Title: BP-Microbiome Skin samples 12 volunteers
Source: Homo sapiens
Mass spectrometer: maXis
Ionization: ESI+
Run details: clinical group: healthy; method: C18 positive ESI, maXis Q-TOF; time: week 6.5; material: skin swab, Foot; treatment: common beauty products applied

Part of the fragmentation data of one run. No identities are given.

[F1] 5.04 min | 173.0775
ProductMz: 116.0046; 136.1216; 157.1227; 173.0798
Relative: 34; 44; 30; 100

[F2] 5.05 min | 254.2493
ProductMz: 86.0605; 125.0316; 126.9394; 133.0867; 149.0580; 169.1561; 213.0422; 213.1321; 218.0445; 220.0393; 224.2377; 226.1260; 239.1537; 254.2473
Relative: 16; 11; 4; 14; 13; 13; 11; 11; 5; 12; 6; 13; 10; 100

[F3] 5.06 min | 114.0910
ProductMz: 113.0538; 113.0686; 114.0495; 114.0918
Relative: 16; 18; 18; 100

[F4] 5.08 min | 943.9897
ProductMz: 229.7757; 321.2940; 334.9918; 350.9466; 381.2592; 411.2455; 453.2115; 479.2903; 550.3572; 605.8044; 608.1847; 625.2260; 627.2208; 684.1796; 701.3835; 761.4338; 831.3873; 834.2845; 864.1411; 876.4625; 905.5497; 943.9811
Relative: 21; 24; 26; 23; 31; 22; 26; 28; 29; 28; 25; 31; 35; 27; 23; 30; 22; 24; 32; 25; 22; 100

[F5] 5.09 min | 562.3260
ProductMz: 107.0462; 130.0991; 132.9878; 157.0878; 171.1009; 176.1089; 213.1113; 227.1306; 245.1364; 271.1529; 355.2040; 369.2356; 373.2198; 374.2294; 387.2325; 388.2338; 474.1685; 525.3050; 543.3077; 544.3232; 545.3505; 559.2396
Relative: 40; 41; 42; 46; 39; 40; 68; 100; 72; 41; 69; 39; 67; 50; 75; 64; 39; 68; 62; 53; 44; 46

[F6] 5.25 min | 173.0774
ProductMz: 109.0963; 109.1441; 155.0737; 173.0801
Relative: 29; 13; 42; 100

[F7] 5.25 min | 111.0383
ProductMz: 87.0018; 97.0251; 97.0561
Relative: 100; 98; 23

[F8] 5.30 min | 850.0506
ProductMz: 110.0995; 167.1020; 233.1725; 267.0183; 267.9937; 276.8459; 301.1768; 327.1181; 360.2700; 418.2581; 528.2456; 565.1416; 569.0804; 645.7274; 708.4516; 734.3035; 789.3674; 808.0004; 810.0040; 847.4170; 847.4677; 850.0565
Relative: 38; 33; 28; 33; 27; 36; 32; 33; 31; 35; 38; 33; 31; 31; 40; 28; 35; 100; 34; 31; 31; 40

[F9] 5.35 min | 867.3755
ProductMz: 81.0368; 139.0762; 152.1173; 184.0718; 268.2596; 281.0325; 296.9516; 377.0750; 393.3042; 421.2800; 437.1979; 438.2079; 452.2305; 453.1674; 453.2753; 454.1681; 455.1652; 456.1737; 598.0500; 657.3267; 687.4965; 785.3173
Relative: 6; 9; 7; 7; 8; 6; 6; 7; 8; 6; 20; 11; 6; 100; 9; 40; 15; 8; 6; 8; 6; 6

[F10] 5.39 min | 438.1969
ProductMz: 122.0511; 171.1140; 191.1484; 243.0960; 245.0433; 306.8333; 320.3507; 343.2140; 347.3475; 353.9325; 374.2855; 377.1292; 377.2527; 388.2198; 397.9786; 408.9191; 410.9517; 418.2783; 420.2973; 435.5161; 436.2870; 438.1973
Relative: 18; 22; 28; 18; 18; 22; 21; 20; 21; 23; 21; 24; 23; 23; 17; 17; 17; 19; 17; 18; 31; 100

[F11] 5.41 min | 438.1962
ProductMz: 121.0385; 122.0429; 153.0898; 201.1427; 268.1173; 299.1068; 303.1187; 307.9556; 313.1157; 331.2188; 345.1908; 372.2307; 374.9395; 381.1625; 384.1685; 418.2834; 420.1627; 421.3534; 423.3389; 435.3127; 436.2793; 438.1913
Relative: 33; 48; 24; 17; 16; 31; 21; 30; 23; 27; 22; 25; 17; 25; 20; 24; 18; 21; 18; 18; 42; 100

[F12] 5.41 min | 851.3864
ProductMz: 169.0400; 193.1158; 231.0644; 241.0731; 257.0366; 283.0858; 313.1227; 342.9083; 343.1329; 381.2246; 399.1692; 437.1919; 438.1936; 475.1607; 519.3417; 541.2502; 545.9592; 563.9652; 571.1212; 634.8618; 675.9839; 807.9996
Relative: 39; 33; 32; 29; 28; 28; 27; 29; 29; 31; 27; 90; 28; 29; 29; 26; 35; 28; 28; 27; 35; 100
